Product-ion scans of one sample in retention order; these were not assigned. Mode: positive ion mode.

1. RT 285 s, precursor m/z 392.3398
-----
95.060:41%
112.087:74%
113.088:7%
159.121:6%
198.005:5%
355.223:5%
355.263:9%
356.271:6%
360.008:7%
372.259:5%
373.270:7%
374.318:100%
375.319:13%
376.332:5%
-----

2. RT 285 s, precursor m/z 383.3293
-----
86.095:18%
107.082:11%
133.090:13%
153.089:12%
161.134:16%
211.901:20%
330.033:13%
352.020:12%
365.332:19%
365.342:26%
370.428:14%
372.007:12%
381.116:16%
383.332:100%
-----

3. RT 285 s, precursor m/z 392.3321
-----
95.062:62%
112.088:63%
113.093:13%
143.098:7%
147.114:10%
161.136:8%
199.152:7%
217.113:8%
355.245:10%
356.297:20%
358.011:9%
373.270:10%
374.318:100%
375.322:24%
-----

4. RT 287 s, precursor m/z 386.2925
-----
109.102:100%
123.008:61%
123.115:52%
159.111:50%
161.132:70%
183.179:98%
185.129:85%
188.968:78%
229.161:50%
299.124:61%
322.119:65%
334.155:81%
362.011:59%
376.752:52%
-----

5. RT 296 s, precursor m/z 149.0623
-----
80.989:5%
84.962:8%
95.050:11%
105.034:18%
131.068:6%
131.934:4%
149.059:100%
-----

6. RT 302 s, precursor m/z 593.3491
-----
124.074:7%
164.070:5%
180.103:48%
181.102:8%
211.122:5%
232.076:3%
286.171:4%
303.170:43%
304.175:7%
343.166:100%
344.171:19%
466.237:10%
468.251:7%
591.319:52%
-----

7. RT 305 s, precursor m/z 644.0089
-----
171.063:7%
195.956:8%
228.136:8%
247.132:7%
317.064:9%
339.289:8%
343.129:7%
358.657:12%
503.281:7%
504.125:7%
540.129:11%
547.342:8%
553.206:7%
644.011:100%
-----

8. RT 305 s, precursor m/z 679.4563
-----
218.911:6%
279.071:6%
302.165:6%
313.158:6%
337.103:12%
338.107:12%
365.138:33%
366.142:11%
542.987:6%
571.726:6%
650.806:8%
675.194:6%
677.374:9%
679.457:100%
-----

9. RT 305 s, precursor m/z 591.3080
-----
164.071:5%
180.102:54%
181.100:6%
211.121:7%
283.142:7%
299.130:5%
303.174:32%
304.173:7%
343.164:100%
344.176:28%
463.210:6%
465.223:8%
468.245:11%
589.294:9%
-----

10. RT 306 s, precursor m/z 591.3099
-----
124.076:8%
164.071:8%
180.102:41%
181.104:6%
303.168:24%
343.116:4%
343.165:100%
344.172:22%
465.229:4%
466.233:7%
467.237:7%
468.243:11%
589.303:12%
591.316:53%
-----

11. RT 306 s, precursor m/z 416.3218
-----
87.106:14%
97.102:9%
119.092:11%
147.119:21%
149.082:14%
217.814:13%
245.978:10%
283.249:10%
293.237:10%
326.184:13%
338.100:11%
355.261:11%
381.309:11%
416.322:100%
-----

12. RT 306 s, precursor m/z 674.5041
-----
159.106:17%
175.131:54%
233.175:26%
244.905:18%
286.019:20%
291.221:18%
299.138:22%
309.227:21%
349.019:21%
365.133:50%
386.875:17%
509.312:21%
611.269:18%
674.498:100%
-----

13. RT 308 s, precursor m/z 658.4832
-----
115.075:12%
117.092:100%
151.109:10%
175.136:41%
176.139:9%
202.017:9%
233.177:35%
291.215:9%
309.222:9%
344.272:12%
361.907:9%
541.188:9%
571.246:11%
577.251:11%
-----

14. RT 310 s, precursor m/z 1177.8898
-----
215.180:3%
247.170:2%
275.202:3%
339.271:4%
357.280:100%
358.284:26%
359.286:4%
375.291:12%
376.292:3%
749.577:2%
785.597:35%
786.600:17%
787.601:5%
-----

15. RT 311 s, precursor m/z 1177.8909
-----
215.182:4%
217.201:2%
275.204:3%
339.273:4%
357.281:100%
358.284:31%
359.287:5%
375.289:11%
376.291:4%
749.575:3%
767.577:2%
785.596:42%
786.600:22%
787.600:8%
-----

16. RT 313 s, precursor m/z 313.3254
-----
85.032:4%
86.096:7%
105.018:4%
105.033:16%
149.061:100%
150.064:9%
159.116:4%
187.150:4%
239.096:5%
241.040:5%
249.114:5%
260.946:5%
311.272:5%
313.322:23%
-----

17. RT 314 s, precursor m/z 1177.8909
-----
195.140:2%
215.181:3%
247.171:2%
339.270:5%
357.281:100%
358.284:26%
359.287:4%
375.291:13%
376.295:3%
785.596:36%
786.601:20%
787.604:5%
-----

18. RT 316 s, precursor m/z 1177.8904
-----
215.177:2%
339.271:6%
357.281:100%
358.283:25%
359.286:5%
375.291:11%
376.296:2%
393.299:2%
785.596:46%
786.600:25%
787.607:6%
-----

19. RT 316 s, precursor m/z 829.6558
-----
127.112:12%
163.151:7%
195.137:8%
255.213:7%
357.281:100%
358.285:18%
365.321:20%
375.289:14%
383.334:52%
384.332:17%
401.355:8%
437.264:20%
450.266:9%
829.653:9%
-----

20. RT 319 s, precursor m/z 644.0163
-----
121.107:9%
156.093:7%
197.077:7%
337.654:8%
345.244:7%
427.264:8%
486.096:9%
562.002:11%
587.194:9%
596.167:10%
609.379:8%
617.979:8%
639.568:10%
644.016:100%
-----

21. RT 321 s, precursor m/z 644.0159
-----
133.967:7%
134.098:6%
183.012:7%
199.131:6%
203.064:7%
209.008:7%
343.179:6%
393.423:7%
429.366:7%
431.243:6%
547.227:7%
574.455:7%
616.010:7%
644.012:100%
-----

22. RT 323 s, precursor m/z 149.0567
-----
80.949:25%
105.035:100%
144.982:17%
-----

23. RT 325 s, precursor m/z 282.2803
-----
83.079:4%
105.032:3%
121.103:7%
122.096:3%
129.091:3%
200.105:3%
215.082:3%
244.032:3%
248.252:3%
252.270:14%
262.253:5%
263.194:3%
266.276:3%
282.282:100%
-----

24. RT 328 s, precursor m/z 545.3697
-----
142.945:10%
165.088:8%
201.189:8%
215.027:7%
239.066:7%
265.860:9%
302.668:7%
303.161:7%
337.104:6%
403.894:6%
448.132:7%
508.133:9%
543.273:7%
545.370:100%
-----

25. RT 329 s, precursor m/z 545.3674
-----
123.067:5%
184.082:6%
285.216:6%
337.112:12%
418.220:5%
454.022:6%
454.836:6%
476.769:6%
503.332:6%
507.254:6%
517.251:6%
527.045:6%
543.359:8%
545.371:100%
-----

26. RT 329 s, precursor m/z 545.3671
-----
80.948:7%
162.111:9%
223.897:7%
337.108:9%
338.106:12%
393.685:8%
401.075:6%
405.907:6%
435.029:8%
461.268:7%
463.170:7%
473.863:8%
489.588:6%
545.363:100%
-----

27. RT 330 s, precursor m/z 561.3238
-----
85.030:10%
161.999:9%
184.043:9%
328.123:9%
397.074:8%
458.277:8%
465.946:9%
507.005:9%
515.330:9%
557.996:10%
558.306:11%
559.258:10%
559.313:15%
561.328:100%
-----

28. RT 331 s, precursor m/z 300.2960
-----
95.088:3%
109.104:2%
211.211:2%
252.272:11%
253.274:3%
264.272:7%
265.258:3%
282.280:100%
283.282:17%
284.289:5%
-----

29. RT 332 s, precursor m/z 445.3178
-----
153.130:8%
177.017:8%
182.078:9%
246.884:8%
273.258:8%
301.159:13%
318.184:8%
355.241:10%
361.013:8%
404.915:8%
409.472:10%
422.023:8%
443.344:15%
445.313:100%
-----

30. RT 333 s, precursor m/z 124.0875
-----
84.041:4%
84.960:6%
124.088:100%
-----

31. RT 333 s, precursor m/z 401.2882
-----
111.086:7%
134.012:6%
157.021:6%
215.027:6%
281.220:7%
331.000:6%
339.232:6%
357.228:6%
358.926:6%
377.009:8%
399.179:9%
399.283:7%
399.315:15%
401.289:100%
-----

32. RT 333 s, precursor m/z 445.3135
-----
133.092:9%
136.070:7%
137.096:6%
145.112:6%
165.090:12%
208.122:7%
260.021:10%
291.268:7%
313.216:7%
320.964:7%
425.342:9%
443.306:8%
443.353:12%
445.316:100%
-----

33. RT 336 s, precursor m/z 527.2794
-----
97.098:8%
142.938:100%
143.940:7%
157.099:8%
158.968:7%
163.116:8%
165.096:10%
231.102:8%
278.099:8%
284.127:9%
341.311:11%
379.022:8%
439.210:7%
525.406:7%
-----

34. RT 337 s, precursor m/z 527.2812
-----
88.041:9%
97.100:7%
106.051:14%
118.969:7%
142.029:14%
142.909:8%
142.940:100%
144.940:13%
229.154:8%
341.313:27%
398.203:7%
431.266:7%
511.386:8%
527.279:10%
-----

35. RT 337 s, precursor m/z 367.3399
-----
81.069:6%
134.003:7%
141.065:7%
161.130:7%
175.152:14%
188.057:7%
191.024:7%
233.091:8%
234.234:7%
308.164:7%
326.150:7%
365.134:100%
365.294:9%
365.363:20%
-----

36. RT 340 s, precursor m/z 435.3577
-----
85.100:8%
99.043:7%
164.025:7%
198.053:7%
259.129:7%
260.959:8%
299.160:7%
321.015:8%
393.249:7%
417.258:7%
418.374:8%
421.788:8%
433.223:7%
435.361:100%
-----

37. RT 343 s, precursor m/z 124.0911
-----
107.059:6%
108.046:3%
124.087:100%
-----

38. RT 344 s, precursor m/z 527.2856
-----
106.052:6%
142.029:9%
142.919:6%
142.939:100%
144.933:17%
160.952:8%
237.790:6%
334.050:6%
341.307:14%
497.192:6%
508.332:7%
511.701:6%
525.273:10%
527.286:18%
-----

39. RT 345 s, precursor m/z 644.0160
-----
136.920:30%
154.931:20%
190.956:29%
208.966:18%
539.277:95%
540.276:28%
557.286:56%
558.289:33%
580.313:22%
593.320:21%
598.315:40%
616.318:30%
621.324:19%
644.013:100%
-----

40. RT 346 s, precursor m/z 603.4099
-----
133.099:9%
160.117:7%
164.923:7%
172.947:18%
190.954:8%
213.986:10%
301.152:9%
341.301:15%
468.241:8%
539.274:13%
557.277:17%
559.278:12%
561.319:8%
603.415:100%
-----

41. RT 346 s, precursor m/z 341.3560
-----
86.097:14%
95.082:5%
105.036:6%
163.076:7%
164.078:4%
219.158:3%
239.234:3%
256.268:4%
322.280:5%
324.324:4%
324.352:4%
325.352:5%
339.111:15%
341.355:100%
-----

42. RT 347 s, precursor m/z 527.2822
-----
87.046:5%
88.041:6%
106.051:15%
142.939:100%
144.950:6%
160.951:5%
184.076:6%
203.056:5%
304.209:5%
341.311:17%
365.222:9%
442.215:5%
508.319:12%
527.276:12%
-----

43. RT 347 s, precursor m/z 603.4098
-----
154.934:17%
172.944:16%
197.066:10%
213.972:19%
288.126:8%
308.195:8%
337.101:11%
367.353:8%
491.257:10%
541.279:8%
564.228:9%
568.265:14%
600.492:8%
603.410:100%
-----

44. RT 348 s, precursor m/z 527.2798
-----
95.085:6%
142.939:100%
145.137:6%
173.026:5%
186.048:5%
207.011:6%
258.940:5%
267.075:5%
333.161:6%
341.305:12%
358.192:5%
421.272:5%
422.293:5%
527.273:12%
-----

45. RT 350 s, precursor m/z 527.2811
-----
142.023:7%
142.915:14%
142.940:100%
144.934:8%
160.951:12%
197.048:7%
201.170:7%
221.087:6%
226.947:10%
341.302:28%
354.305:9%
396.703:7%
478.243:6%
527.283:24%
-----

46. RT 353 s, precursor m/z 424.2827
-----
142.025:9%
152.996:11%
155.015:25%
198.961:8%
217.975:8%
252.270:55%
270.281:17%
303.167:10%
367.194:16%
381.241:10%
406.275:19%
407.283:12%
422.321:33%
424.286:100%
-----

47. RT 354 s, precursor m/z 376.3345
-----
95.061:15%
112.089:29%
149.061:9%
231.062:6%
232.068:6%
235.131:6%
247.025:7%
264.170:7%
283.245:7%
331.220:7%
350.289:8%
356.319:7%
374.322:9%
376.337:100%
-----

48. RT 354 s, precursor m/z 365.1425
-----
82.074:5%
86.096:11%
95.062:6%
95.080:6%
121.098:8%
124.071:6%
149.023:8%
152.080:6%
180.110:7%
215.994:7%
299.715:6%
307.163:7%
363.251:6%
365.138:100%
-----

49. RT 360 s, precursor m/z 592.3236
-----
180.104:34%
273.164:5%
299.141:16%
300.147:5%
301.156:100%
302.160:22%
303.170:31%
304.180:4%
343.171:16%
344.171:4%
466.236:13%
467.243:4%
589.302:4%
592.330:6%
-----

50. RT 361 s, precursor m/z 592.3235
-----
124.076:5%
180.103:26%
181.106:5%
273.156:4%
299.139:13%
301.156:100%
302.159:25%
303.171:33%
304.173:5%
343.168:16%
344.174:4%
464.225:4%
466.236:15%
592.323:7%
-----

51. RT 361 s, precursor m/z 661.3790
-----
147.118:7%
158.998:6%
270.052:5%
330.110:6%
344.160:6%
363.088:10%
409.984:5%
412.098:7%
464.670:7%
490.245:5%
524.499:5%
525.503:9%
576.056:5%
661.383:100%
-----

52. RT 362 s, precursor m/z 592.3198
-----
124.075:5%
180.103:29%
181.103:4%
227.119:3%
299.140:13%
300.146:3%
301.156:100%
302.160:22%
303.171:46%
304.174:12%
343.168:11%
466.231:10%
467.235:3%
592.321:13%
-----

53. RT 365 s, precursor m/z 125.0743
-----
83.058:9%
84.959:14%
107.063:11%
125.071:100%
-----

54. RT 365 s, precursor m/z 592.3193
-----
180.103:32%
242.143:2%
273.163:4%
299.140:14%
301.157:100%
302.161:18%
303.172:33%
304.173:6%
343.168:15%
344.172:4%
466.242:11%
467.239:3%
589.301:4%
592.318:11%
-----

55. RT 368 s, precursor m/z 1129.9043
-----
149.137:6%
163.147:6%
195.137:6%
209.156:6%
235.169:4%
249.185:5%
341.286:14%
359.297:100%
360.299:28%
735.603:7%
736.598:9%
753.605:42%
754.609:18%
755.612:7%
-----

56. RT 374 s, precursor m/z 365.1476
-----
86.098:78%
97.102:20%
106.001:18%
122.105:22%
135.119:22%
165.053:19%
196.113:19%
222.237:26%
257.025:21%
301.289:22%
345.330:74%
350.345:50%
363.200:25%
363.336:100%
-----

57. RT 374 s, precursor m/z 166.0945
-----
84.956:5%
102.974:7%
105.033:7%
107.061:11%
123.094:8%
124.088:100%
126.066:12%
143.995:7%
150.062:4%
166.098:72%
-----

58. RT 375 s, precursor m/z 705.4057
-----
178.118:8%
184.075:34%
193.112:7%
324.291:8%
337.104:18%
362.284:9%
389.326:7%
414.319:8%
431.210:7%
543.356:8%
544.367:10%
588.057:7%
644.022:12%
705.405:100%
-----

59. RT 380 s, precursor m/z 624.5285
-----
323.257:100%
324.260:19%
540.007:4%
622.031:49%
-----

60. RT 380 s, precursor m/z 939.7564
-----
321.212:5%
339.223:28%
340.226:5%
345.239:22%
357.233:29%
358.235:6%
375.243:15%
376.243:3%
639.490:100%
640.494:41%
641.496:9%
645.506:4%
-----

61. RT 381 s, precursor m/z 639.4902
-----
321.215:12%
337.107:45%
338.108:17%
339.114:4%
339.185:12%
339.222:100%
340.225:15%
341.221:5%
345.242:6%
357.233:90%
358.232:25%
375.243:44%
376.248:8%
639.491:76%
-----

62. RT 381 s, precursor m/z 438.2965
-----
140.069:18%
155.014:10%
156.085:6%
205.125:6%
266.284:37%
267.277:9%
284.291:16%
340.231:6%
343.108:6%
357.231:14%
398.257:9%
399.215:7%
436.355:7%
438.303:100%
-----

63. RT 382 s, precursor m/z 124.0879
-----
81.071:2%
83.058:2%
105.045:2%
124.088:100%
-----

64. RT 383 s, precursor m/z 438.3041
-----
159.098:9%
174.131:9%
266.285:56%
267.297:12%
284.291:9%
325.992:11%
339.226:20%
341.317:8%
357.236:13%
364.284:10%
420.301:20%
421.290:12%
436.347:13%
438.298:100%
-----

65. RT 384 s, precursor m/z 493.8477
-----
104.108:24%
124.999:34%
184.075:100%
186.131:11%
190.070:14%
202.055:23%
233.170:16%
313.273:25%
345.236:16%
353.310:38%
355.254:11%
402.280:13%
474.305:15%
491.302:23%
-----

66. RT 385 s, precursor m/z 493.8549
-----
117.088:36%
159.118:12%
184.075:100%
186.131:19%
219.089:15%
239.239:11%
313.274:12%
353.167:12%
389.291:15%
451.240:13%
486.328:11%
491.274:15%
491.334:14%
491.380:16%
-----

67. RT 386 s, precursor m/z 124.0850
-----
83.060:3%
111.023:3%
113.961:2%
124.087:100%
-----

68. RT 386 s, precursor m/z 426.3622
-----
85.031:22%
85.050:9%
149.096:9%
151.073:13%
164.072:10%
164.095:10%
165.092:47%
234.102:9%
357.240:9%
358.242:10%
414.000:9%
424.280:33%
424.344:14%
426.357:100%
-----

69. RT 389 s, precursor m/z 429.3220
-----
105.071:8%
201.098:8%
205.125:8%
226.963:8%
235.129:8%
251.110:10%
286.276:9%
329.189:8%
347.876:9%
386.196:8%
426.372:8%
427.313:9%
427.357:11%
429.320:100%
-----

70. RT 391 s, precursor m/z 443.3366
-----
82.943:4%
85.030:4%
89.059:4%
95.077:4%
131.090:4%
165.090:21%
170.031:4%
173.105:4%
361.697:5%
425.659:4%
426.362:4%
441.259:5%
441.335:4%
443.337:100%
-----

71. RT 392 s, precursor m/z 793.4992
-----
86.098:7%
87.046:18%
139.108:7%
184.072:12%
258.008:7%
370.200:7%
469.793:8%
476.898:7%
538.473:10%
578.949:7%
677.307:7%
791.445:7%
791.581:10%
793.492:100%
-----

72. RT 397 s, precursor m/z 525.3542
-----
89.060:14%
117.091:18%
155.010:12%
177.112:11%
186.125:17%
215.140:7%
317.940:7%
341.308:15%
342.306:7%
421.264:9%
439.027:8%
509.413:14%
510.396:11%
525.355:100%
-----

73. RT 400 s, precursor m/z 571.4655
-----
89.062:50%
107.085:33%
117.860:46%
133.088:100%
142.947:30%
180.101:31%
226.942:32%
249.954:30%
285.132:40%
313.270:79%
326.162:37%
337.108:40%
371.232:82%
372.234:47%
-----

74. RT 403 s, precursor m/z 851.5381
-----
87.045:7%
150.073:7%
168.039:6%
241.957:8%
317.062:6%
377.270:10%
455.994:7%
483.331:7%
506.455:7%
512.111:7%
805.535:8%
847.589:8%
849.571:8%
851.536:100%
-----

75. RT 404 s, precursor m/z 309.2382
-----
84.960:9%
87.043:9%
95.086:8%
97.078:7%
133.084:8%
164.988:7%
195.966:8%
198.068:9%
261.056:10%
268.961:8%
296.160:11%
307.283:10%
307.313:21%
309.241:100%
-----

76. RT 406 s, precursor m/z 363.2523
-----
81.063:59%
98.921:39%
119.037:39%
122.022:61%
160.037:52%
196.135:72%
225.957:57%
226.932:46%
271.144:44%
305.243:48%
325.187:50%
331.013:50%
345.333:100%
361.222:44%
-----

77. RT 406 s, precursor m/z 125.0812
-----
84.042:20%
84.959:30%
107.061:7%
125.083:100%
-----

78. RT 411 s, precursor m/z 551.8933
-----
81.033:58%
117.088:100%
157.101:31%
165.060:30%
186.121:42%
215.143:32%
258.092:32%
273.193:60%
337.108:33%
413.334:32%
421.421:29%
548.344:29%
549.127:30%
549.305:33%
-----

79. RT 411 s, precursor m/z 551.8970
-----
117.092:66%
130.087:81%
131.085:69%
155.012:50%
166.061:39%
186.098:41%
207.146:41%
243.947:41%
244.163:41%
273.188:64%
337.102:100%
498.316:42%
543.395:59%
549.301:54%
-----

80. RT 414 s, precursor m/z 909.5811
-----
140.066:8%
204.090:23%
221.141:17%
225.961:9%
236.885:9%
388.859:10%
445.200:8%
461.047:9%
628.834:12%
705.235:8%
906.697:8%
906.932:8%
906.985:20%
909.569:100%
-----

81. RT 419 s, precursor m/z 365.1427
-----
81.067:5%
111.120:3%
132.012:4%
159.875:4%
189.007:3%
237.090:4%
247.129:3%
299.193:3%
345.317:4%
347.297:6%
348.346:4%
351.283:3%
363.177:4%
365.139:100%
-----

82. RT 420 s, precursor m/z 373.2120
-----
99.081:9%
102.057:13%
105.073:11%
128.953:11%
131.083:11%
135.045:10%
223.107:13%
270.251:9%
312.186:14%
371.206:13%
371.242:10%
371.272:16%
371.343:10%
373.211:100%
-----

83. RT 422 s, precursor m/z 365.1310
-----
82.092:4%
85.099:3%
114.055:4%
147.041:3%
156.082:3%
197.153:3%
201.044:4%
261.124:4%
299.144:3%
345.281:3%
346.313:3%
363.255:3%
363.290:18%
365.136:100%
-----

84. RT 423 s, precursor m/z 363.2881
-----
75.044:67%
84.973:53%
109.107:100%
133.087:86%
158.960:86%
191.125:53%
201.098:53%
247.129:81%
289.253:61%
315.992:58%
320.255:78%
321.235:69%
341.981:78%
361.132:56%
-----

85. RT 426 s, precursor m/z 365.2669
-----
89.060:100%
93.070:56%
95.083:56%
151.094:64%
158.964:98%
163.117:73%
207.111:64%
226.951:89%
231.036:64%
249.143:62%
305.095:67%
307.204:56%
323.216:73%
347.311:64%
-----

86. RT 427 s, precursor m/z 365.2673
-----
90.975:5%
95.087:10%
120.080:6%
139.078:9%
158.968:6%
191.002:6%
246.076:5%
252.167:6%
272.878:5%
277.215:9%
307.257:7%
319.301:8%
337.219:7%
365.270:100%
-----

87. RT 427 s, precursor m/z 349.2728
-----
112.088:7%
140.065:5%
169.193:5%
195.126:6%
221.097:6%
230.134:6%
280.142:7%
289.127:8%
306.116:8%
320.106:6%
322.189:5%
330.159:5%
333.302:7%
349.270:100%
-----

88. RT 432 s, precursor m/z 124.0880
-----
83.061:2%
91.915:2%
124.087:100%
-----

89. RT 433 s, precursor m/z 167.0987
-----
84.960:14%
107.051:6%
120.979:5%
123.084:7%
124.087:100%
125.087:19%
139.065:4%
149.122:5%
151.016:8%
152.012:8%
-----

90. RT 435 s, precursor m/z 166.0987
-----
81.048:6%
84.055:3%
124.088:100%
124.150:5%
125.073:8%
125.089:9%
138.096:5%
150.046:5%
150.071:4%
166.098:100%
-----

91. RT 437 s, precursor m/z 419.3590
-----
90.064:10%
97.048:9%
109.101:16%
180.993:12%
181.090:10%
223.104:8%
253.218:13%
267.116:7%
273.055:11%
281.104:7%
365.137:8%
374.311:9%
379.980:13%
419.361:100%
-----

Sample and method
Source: Homo sapiens
Instrument: impact
Preparation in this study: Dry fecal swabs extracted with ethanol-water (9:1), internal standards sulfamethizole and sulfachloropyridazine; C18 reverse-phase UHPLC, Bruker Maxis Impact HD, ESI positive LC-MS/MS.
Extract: ethanol-water (9:1)
Clinical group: healthy
Method: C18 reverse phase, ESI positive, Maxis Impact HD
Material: feces
Time: day 0
Title: Malawi Legume Study
